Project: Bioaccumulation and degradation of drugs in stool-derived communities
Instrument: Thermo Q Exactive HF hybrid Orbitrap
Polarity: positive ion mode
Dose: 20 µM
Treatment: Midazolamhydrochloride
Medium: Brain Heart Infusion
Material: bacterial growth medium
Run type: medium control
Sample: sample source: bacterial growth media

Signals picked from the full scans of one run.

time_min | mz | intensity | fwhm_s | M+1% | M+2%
2.73 | 413.2028 | 6.3e5 | 4 | - | -
2.73 | 835.4170 | 5.6e5 | 3 | - | -
2.73 | 290.1346 | 5.6e5 | 2 | - | -
2.73 | 472.2041 | 5.5e5 | 2 | - | -
2.73 | 260.1243 | 5.4e5 | 4 | - | -
2.73 | 813.4354 | 4.9e6 | 2 | 45 | 10
2.73 | 430.2296 | 4.7e6 | 2 | 19 | -
2.73 | 304.1504 | 4.2e6 | 4 | 13 | -
2.73 | 390.1868 | 4.1e6 | 2 | 17 | -
2.73 | 244.6470 | 3.3e6 | 2 | 26 | -
2.73 | 528.2662 | 2.2e6 | 4 | 23 | -
2.73 | 431.2134 | 2.0e6 | 5 | - | -
2.73 | 301.1506 | 1.9e6 | 3 | - | -
2.73 | 662.3255 | 1.7e6 | 5 | 36 | -
2.73 | 450.2560 | 1.6e6 | 2 | - | -
2.73 | 488.2878 | 1.6e6 | 3 | 26 | -
2.73 | 422.2134 | 1.5e6 | 4 | 19 | -
2.73 | 95.0607 | 1.4e6 | 3 | - | -
2.73 | 284.1968 | 1.1e6 | 2 | - | -
2.73 | 458.2246 | 1.1e6 | 3 | - | -
2.73 | 559.3270 | 1.0e6 | 4 | - | -
2.73 | 868.4040 | 9.7e5 | 2 | - | -
2.73 | 385.2559 | 9.6e5 | 6 | - | -
2.73 | 282.1811 | 8.9e5 | 2 | - | -
2.73 | 515.2831 | 8.8e5 | 5 | - | -
2.73 | 152.0567 | 7.9e5 | 2 | - | -
2.73 | 609.2275 | 6.4e5 | 2 | - | -
2.73 | 387.1512 | 6.1e5 | 2 | - | -
2.73 | 274.1515 | 5.1e5 | 6 | - | -
2.73 | 377.1749 | 4.6e5 | 4 | - | -
2.73 | 288.1665 | 4.0e5 | 4 | - | -
2.73 | 239.1139 | 3.7e5 | 4 | - | -
2.73 | 354.2134 | 3.6e5 | 2 | - | -
2.73 | 214.0841 | 3.5e5 | 2 | - | -
2.73 | 407.2137 | 3.3e5 | 3 | - | -
2.73 | 278.1238 | 3.3e5 | 4 | - | -
2.73 | 322.2128 | 3.3e5 | 2 | - | -
2.74 | 357.1768 | 3.4e6 | 2 | - | -
2.74 | 91.5521 | 2.3e6 | 2 | - | -
2.74 | 110.0715 | 2.1e6 | 2 | - | -
2.74 | 212.1757 | 1.6e6 | 2 | - | -
2.74 | 91.5539 | 1.6e6 | 2 | - | -
2.74 | 516.2665 | 1.2e6 | 3 | - | -
2.74 | 338.1350 | 8.4e5 | 2 | - | -
2.74 | 393.2497 | 7.6e5 | 3 | - | -
2.74 | 471.2561 | 7.5e5 | 4 | - | -
2.74 | 193.1315 | 6.2e5 | 4 | - | -
2.74 | 235.1190 | 4.9e5 | 12 | - | -
2.74 | 269.1244 | 4.7e5 | 4 | - | -
2.74 | 406.1820 | 4.4e5 | 2 | - | -
2.74 | 234.1237 | 4.0e5 | 2 | - | -
2.74 | 424.1923 | 3.8e5 | 2 | - | -
2.75 | 266.1862 | 4.8e6 | 2 | 15 | -
2.75 | 157.0972 | 1.7e6 | 2 | - | -
2.75 | 478.2302 | 1.5e6 | 2 | - | -
2.75 | 251.1502 | 1.4e6 | 2 | - | -
2.75 | 416.2865 | 1.3e6 | 5 | 24 | -
2.75 | 129.1023 | 1.3e6 | 2 | - | -
2.75 | 316.1503 | 1.2e6 | 2 | - | -
2.75 | 275.1350 | 1.1e6 | 2 | - | -
2.75 | 284.1217 | 8.8e5 | 2 | - | -
2.75 | 218.1136 | 8.7e5 | 4 | - | -
2.75 | 64.7018 | 8.3e5 | 2 | - | -
2.75 | 474.3287 | 8.0e5 | 3 | - | -
2.75 | 322.1432 | 7.9e5 | 2 | - | -
2.75 | 386.2033 | 7.3e5 | 4 | - | -
2.75 | 654.8624 | 6.4e5 | 2 | - | -
2.75 | 223.1552 | 5.0e5 | 2 | - | -
2.75 | 354.0789 | 4.5e5 | 2 | - | -
2.75 | 476.2616 | 4.2e5 | 2 | - | -
2.75 | 64.7030 | 4.2e5 | 2 | - | -
2.75 | 377.2219 | 4.1e5 | 2 | - | -
2.75 | 388.1954 | 4.1e5 | 2 | - | -
2.75 | 91.8030 | 4.1e5 | 2 | - | -
2.75 | 302.1455 | 4.1e5 | 2 | - | -
2.75 | 447.2086 | 3.4e5 | 5 | - | -
2.75 | 359.2652 | 4.7e6 | 5 | 17 | -
2.75 | 310.1397 | 3.2e6 | 2 | 10 | -
2.75 | 573.3140 | 2.5e6 | 3 | 31 | -
2.75 | 231.1107 | 2.3e6 | 2 | - | -
2.75 | 595.3201 | 1.9e6 | 2 | - | -
2.75 | 263.1140 | 1.5e6 | 2 | - | -
2.75 | 361.2082 | 1.5e6 | 6 | - | -
2.75 | 543.2770 | 1.4e6 | 2 | 24 | -
2.75 | 659.3361 | 1.4e6 | 2 | - | -
2.75 | 375.2388 | 1.2e6 | 2 | - | -
2.75 | 562.2721 | 8.1e5 | 3 | - | -
2.75 | 295.2493 | 7.6e5 | 2 | - | -
2.75 | 279.1452 | 7.4e5 | 2 | - | -
2.75 | 182.9852 | 6.8e5 | 13 | - | -
2.75 | 638.4231 | 6.3e5 | 4 | - | -
2.75 | 496.7619 | 6.2e5 | 2 | - | -
2.75 | 224.1128 | 5.4e5 | 4 | - | -
2.75 | 661.2871 | 5.3e5 | 2 | - | -
2.75 | 557.2928 | 5.2e5 | 4 | - | -
2.75 | 227.1389 | 4.8e5 | 4 | - | -
2.75 | 458.3086 | 4.8e5 | 8 | - | -
2.75 | 674.2987 | 4.7e5 | 2 | - | -
2.75 | 242.1248 | 4.6e5 | 2 | - | -
2.75 | 291.6658 | 4.3e5 | 2 | - | -
